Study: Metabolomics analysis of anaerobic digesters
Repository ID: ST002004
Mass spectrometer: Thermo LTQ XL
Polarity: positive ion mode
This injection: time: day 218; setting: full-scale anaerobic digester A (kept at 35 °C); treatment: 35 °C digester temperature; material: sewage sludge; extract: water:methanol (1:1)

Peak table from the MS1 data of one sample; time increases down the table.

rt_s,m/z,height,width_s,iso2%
563,326.065,3.0e4,7,-
563,398.002,1.2e4,40,-
563,206.046,9.6e3,38,-
563,286.097,8.0e3,9,-
564,333.042,2.6e4,13,-
564,122.964,8.7e3,13,-
564,60.044,3.2e5,11,-
564,165.109,6.1e4,4,-
564,316.985,2.2e4,40,-
564,183.047,1.2e4,13,-
565,120.966,1.3e5,32,-
565,196.952,1.2e5,38,-
565,170.128,1.0e5,27,-
565,150.058,4.8e4,15,-
565,179.048,3.2e4,17,-
565,138.938,2.6e4,34,-
565,379.136,1.9e4,20,-
565,345.170,1.6e4,23,-
565,354.941,1.5e4,21,-
565,309.097,1.5e4,12,-
565,98.975,1.3e4,12,-
565,286.129,1.2e4,18,-
565,207.159,9.7e3,5,-
565,546.399,7.8e3,30,-
566,297.991,2.3e4,65,-
566,435.250,1.5e4,53,-
567,219.017,1.0e5,52,-
567,256.973,3.1e4,31,-
567,151.096,8.7e3,21,-
568,60.044,3.5e5,10,-
568,117.113,3.9e4,12,-
568,286.098,1.3e4,11,-
568,289.113,1.2e4,48,-
569,304.063,1.7e4,9,-
570,136.940,3.4e5,42,-
570,118.086,1.1e5,29,-
570,325.073,4.5e4,24,-
570,178.125,3.3e4,19,-
570,294.929,2.6e4,42,-
570,112.895,2.5e4,17,-
570,212.086,2.3e4,43,-
570,256.964,1.7e4,33,-
570,237.090,1.1e4,32,-
571,234.917,7.9e3,20,-
572,81.987,5.0e4,56,-
572,287.036,4.1e4,17,-
572,260.044,2.7e4,29,-
572,286.106,2.6e4,14,-
572,204.141,2.1e4,64,-
572,330.042,1.8e4,23,-
572,262.981,1.5e4,9,-
572,104.107,1.5e4,21,-
572,146.094,1.1e4,8,-
572,524.305,1.1e4,35,-
572,246.144,9.1e3,14,-
572,164.079,8.9e3,9,-
572,158.996,9.3e4,36,-
572,286.106,3.4e4,14,-
572,138.938,3.1e4,26,-
572,479.276,2.6e4,38,-
572,507.328,1.3e4,32,-
572,182.031,1.3e4,47,-
572,223.074,1.2e4,26,-
572,83.060,1.1e4,5,-
572,256.939,1.1e4,13,-
572,701.492,9.3e3,11,-
572,237.978,9.0e3,8,-
573,218.943,1.5e4,25,-
573,423.162,1.5e4,14,-
573,362.025,9.8e3,19,-
573,243.287,8.5e3,11,-
574,180.978,4.4e4,58,-
574,315.031,1.0e4,14,-
575,74.096,1.3e5,37,-
575,218.033,5.0e4,56,-
575,199.039,3.5e4,84,-
575,241.049,1.4e4,32,-
575,213.934,1.2e4,9,-
575,382.028,1.1e4,36,-
576,219.134,5.4e4,17,-
576,326.067,4.6e4,33,-
576,325.072,4.4e4,8,-
576,145.108,3.7e4,10,-
576,246.206,1.8e4,15,-
576,430.302,1.4e4,21,-
577,165.109,9.1e4,13,-
577,364.284,2.1e4,14,-
577,158.984,1.5e4,20,-
577,611.354,1.0e4,38,-
577,254.157,9.6e3,20,-
577,334.073,9.1e3,10,-
578,384.082,2.3e4,41,-
579,324.061,9.9e3,12,-
579,81.045,8.7e3,13,-
580,288.118,2.0e4,8,-
581,165.109,9.8e4,4,-
581,203.139,7.2e4,12,-
581,240.999,2.4e4,34,-
581,222.151,1.3e4,25,-
581,289.112,1.3e4,11,-
581,204.015,1.5e4,21,-
581,214.084,9.2e3,9,-
581,242.087,7.9e3,32,-
582,88.075,1.2e5,56,-
582,114.893,7.9e3,18,-
583,287.116,2.6e5,38,-
583,164.107,5.1e4,13,-
583,286.106,4.4e4,12,-
583,286.122,3.3e4,13,-
583,222.005,1.9e4,45,-
583,183.047,1.2e4,13,-
583,200.018,1.1e4,23,-
584,325.072,6.3e4,11,-
584,178.125,3.4e4,25,-
584,105.042,1.7e4,13,-
584,286.127,1.3e4,21,-
584,262.981,1.3e4,18,-
584,306.264,1.0e4,29,-
584,290.171,7.6e3,6,-
585,60.044,3.8e5,15,-
585,165.109,1.2e5,9,-
585,333.061,2.3e4,16,-
585,354.040,1.6e4,12,-
585,286.097,1.4e4,10,-
585,346.052,1.3e4,9,-
585,274.176,1.2e4,18,-
585,122.964,1.1e4,14,-
585,330.042,1.1e4,15,-
585,158.985,9.5e3,30,-
586,192.141,8.2e4,63,-
586,334.053,2.5e4,5,-
586,304.186,9.3e3,17,-
587,120.966,1.6e5,24,-
587,370.014,3.7e4,15,-
587,349.084,3.4e4,7,-
587,316.063,3.1e4,13,-
587,343.003,2.7e4,15,-
587,346.163,1.2e4,11,-
587,307.043,1.0e4,12,-
587,98.975,1.0e4,14,-
587,59.061,9.1e3,7,-
588,201.026,3.8e4,67,-
588,260.160,1.6e4,13,-
589,332.058,3.1e5,15,-
589,104.992,4.6e4,59,-
589,72.080,1.7e4,12,-
590,407.969,1.1e4,14,-
590,378.321,8.6e3,13,-
590,117.114,7.6e3,6,-
591,305.047,1.2e5,16,-
591,299.036,1.7e4,14,-
591,156.042,1.6e4,8,-
591,205.118,1.2e4,12,-
591,524.305,9.2e3,12,-
592,308.095,3.3e5,32,5
592,322.073,6.7e4,15,-
592,325.072,6.6e4,4,-
592,463.302,1.7e4,15,-
592,286.128,1.4e4,32,-
592,391.284,1.2e4,21,-
592,286.098,1.1e4,19,-
592,553.207,1.0e4,5,-
592,324.062,1.0e4,5,-
592,406.202,7.7e3,5,-
593,286.108,3.8e4,10,-
593,104.107,1.5e4,19,-
593,419.276,1.4e4,13,-
593,114.091,1.4e4,7,-
593,287.121,9.9e3,9,-
593,327.029,8.7e3,8,-
594,326.068,4.0e4,18,-
594,349.085,3.7e4,8,-
594,523.302,3.2e4,55,-
594,65.019,1.0e4,9,-
595,224.070,3.7e4,15,-
595,197.059,2.8e4,9,-
596,325.073,6.5e4,4,-
596,77.071,1.1e4,19,-
597,247.057,4.2e4,8,-
597,609.175,4.1e4,3,-
597,260.160,2.1e4,7,-
597,246.144,1.5e4,10,-
597,144.101,1.5e4,6,-
598,263.178,9.6e4,3,-
598,281.189,6.2e4,4,-
598,449.216,5.9e4,4,-
598,378.980,2.4e4,4,-
598,105.042,1.4e4,6,-
598,150.094,1.3e4,10,-
598,165.113,3.3e5,9,-
598,165.109,2.3e5,6,-
598,382.041,1.9e4,11,-
598,146.099,1.3e4,13,-
598,242.087,1.2e4,4,-
599,222.112,1.2e4,4,-
599,286.130,1.1e4,4,-
600,361.121,2.0e4,19,-
600,503.376,9.3e3,10,-
600,286.254,8.7e3,25,-
601,303.085,6.6e4,14,-
601,321.090,4.0e4,13,-
601,303.094,3.3e4,15,-
601,320.113,2.6e4,11,-
601,303.011,1.6e4,10,-
601,303.122,1.5e4,8,-
601,307.067,1.5e4,12,-
602,82.096,1.3e4,9,-
603,605.127,3.2e5,10,17
603,268.096,3.7e4,22,-
603,307.059,2.8e4,17,-
603,630.667,2.2e4,10,-
603,414.321,2.1e4,25,-
603,306.075,1.9e4,14,-
603,146.093,1.8e4,15,-
604,370.295,2.0e4,20,-
604,364.091,1.8e4,23,-
604,195.050,7.5e3,4,-
605,303.076,2.1e5,13,71
605,303.060,2.0e5,9,11
605,320.102,1.0e5,15,-
605,286.106,4.8e4,14,-
605,320.079,2.5e4,13,-
605,304.296,1.0e4,8,-
605,301.847,1.0e4,12,-
605,319.928,1.7e4,15,-
606,165.109,8.4e4,4,-
606,303.051,7.4e4,11,-
606,303.079,6.8e4,13,-
606,320.077,3.0e4,11,-
606,303.099,2.3e4,17,-
606,303.102,2.3e4,16,-
606,622.655,2.0e4,6,-
606,303.038,1.8e4,8,-
607,303.058,1.3e5,11,-
607,268.103,7.7e4,27,-
607,303.054,6.8e4,12,-
607,320.084,5.4e4,11,-
607,288.117,3.4e4,33,-
607,362.105,1.3e4,12,-
608,303.041,2.2e4,19,-
609,320.104,5.2e4,11,-
609,289.113,2.3e4,16,-
610,286.106,4.3e4,18,-
610,268.098,3.5e4,4,-
611,458.347,3.1e4,17,-
611,189.123,2.9e4,18,-
611,320.113,1.8e4,4,-
611,302.992,1.8e4,17,-
611,285.973,1.2e4,12,-
612,325.072,1.8e4,6,-
612,378.320,1.5e4,10,-
612,124.094,9.0e3,19,-
612,502.373,3.0e4,17,-
612,546.399,1.8e4,25,-
612,267.172,8.2e3,5,-
613,146.094,2.3e4,8,-
613,332.058,1.3e4,6,-
614,88.075,8.6e4,20,-
614,303.052,4.5e4,4,-
614,342.027,3.3e4,17,-
614,229.154,2.2e4,13,-
614,242.087,1.8e4,20,-
615,60.044,4.4e5,6,-
615,277.052,4.2e4,13,-
615,325.071,3.3e4,5,-
615,164.116,3.2e4,5,-
615,150.094,1.4e4,19,-
615,104.106,1.2e4,13,-
615,164.139,1.0e4,6,-
616,288.110,2.0e5,47,-
616,623.160,2.1e4,8,-
616,401.035,1.9e4,11,-
616,286.101,1.8e4,7,-
616,167.110,1.4e4,7,-
616,269.100,1.4e4,32,-
617,64.015,2.7e5,6,-
617,570.162,4.2e4,16,-
617,286.122,3.7e4,21,-
617,246.206,3.2e4,15,-
617,643.084,2.1e4,23,-
617,343.023,1.8e4,26,-
617,207.159,1.4e4,13,-
617,286.129,1.4e4,14,-
617,286.044,9.5e3,7,-
618,201.026,2.3e4,10,-
618,204.141,1.4e4,12,-
618,523.301,1.3e4,17,-
618,306.264,1.3e4,4,-
618,222.152,1.2e4,9,-
618,479.276,1.1e4,17,-
619,341.023,3.7e5,27,-
619,287.117,3.5e5,33,-
619,268.097,4.1e4,4,-
620,165.109,3.1e5,10,-
620,164.113,8.6e4,10,-
620,164.105,8.2e4,4,-
620,101.071,6.7e4,14,-
620,178.125,2.9e4,13,-
620,330.151,1.6e4,15,-
620,164.099,1.4e4,5,-
620,571.220,1.2e4,7,-
620,60.044,4.4e5,11,-
620,449.216,1.0e5,8,-
620,74.096,8.0e4,17,-
620,181.028,5.7e4,11,-
620,263.178,5.5e4,8,-
620,212.086,1.8e4,12,-
620,331.171,1.2e4,4,-
620,138.938,9.2e3,5,-
620,305.087,9.0e3,4,-
621,176.139,2.1e5,7,-
621,116.070,7.1e4,7,-
621,281.189,4.9e4,7,-
621,81.988,2.8e4,16,-
621,218.033,2.8e4,9,-
621,343.019,2.7e4,15,-
621,226.122,1.6e4,10,-
621,199.039,1.6e4,20,-
622,123.091,1.6e5,12,-
622,140.001,1.0e5,11,-
622,192.141,6.5e4,13,-
622,326.067,4.9e4,10,-
622,158.996,4.8e4,14,-
622,196.952,3.0e4,6,-
622,260.044,1.2e4,10,-
623,104.992,3.8e5,4,-
623,136.940,6.4e4,8,-
623,219.017,5.3e4,12,-
623,164.107,4.3e4,4,-
623,378.980,2.3e4,8,-
623,268.082,1.3e4,7,-
624,120.966,3.5e5,3,-
624,363.005,4.8e4,7,-
624,170.128,2.9e4,12,-
624,268.098,2.1e4,5,-
624,158.012,1.9e4,13,-
624,204.141,1.8e4,7,-
624,199.180,9.9e3,6,-
625,240.999,3.0e4,14,-
625,308.087,2.5e4,9,-
625,278.955,1.2e4,5,-
626,593.201,2.2e5,4,14
626,180.978,9.2e4,6,-
626,450.649,4.8e4,4,-
626,222.005,2.9e4,17,-
626,507.329,2.8e4,8,-
626,366.054,2.4e4,4,-
626,62.981,2.3e4,4,-
626,419.276,2.2e4,8,-
626,384.988,1.7e4,4,-
626,207.159,1.3e4,4,-
627,347.032,2.9e5,7,7
627,140.068,1.2e5,14,-
627,331.077,2.9e4,5,-
627,105.007,2.8e4,6,-
627,463.302,2.7e4,11,-
627,122.964,2.6e4,24,-
627,597.172,2.3e4,4,-
627,406.072,2.1e4,5,-
627,311.095,1.2e4,8,-
628,390.099,1.9e5,90,-
628,369.014,9.1e4,10,-
628,451.016,3.0e4,21,-
628,156.042,2.3e4,10,-
628,128.953,2.8e4,10,-
628,204.967,2.0e4,4,-
629,277.062,3.8e4,10,-
629,413.084,2.0e4,6,-
629,81.988,1.3e4,9,-
630,299.044,6.0e4,19,-
630,65.012,2.4e4,45,-
631,82.945,3.0e4,16,-
631,203.973,1.3e4,7,-
632,499.187,4.1e4,7,-
632,106.971,2.1e4,20,-
632,173.787,1.6e4,10,-
633,186.991,1.2e5,7,-
633,187.032,4.0e4,16,-
633,186.958,4.0e4,20,-
633,268.974,3.5e4,15,-
633,268.935,2.5e4,16,-
633,658.090,1.8e4,9,-
634,447.076,2.8e5,12,-
634,611.082,8.3e4,9,-
634,186.986,5.4e4,20,-
634,240.103,3.1e4,10,-
634,521.168,2.9e4,8,-
634,477.205,2.0e4,7,-
634,93.808,1.9e4,10,-
634,194.668,1.6e4,10,-
634,529.078,1.4e5,11,-
634,268.990,8.3e4,7,-
634,693.085,5.3e4,9,-
634,239.102,5.0e4,7,-
634,64.030,3.5e4,38,-
634,261.082,3.4e4,6,-
634,64.008,3.3e4,15,-
634,283.074,2.7e4,7,-
634,310.099,2.1e4,21,-
634,269.062,1.9e4,10,-
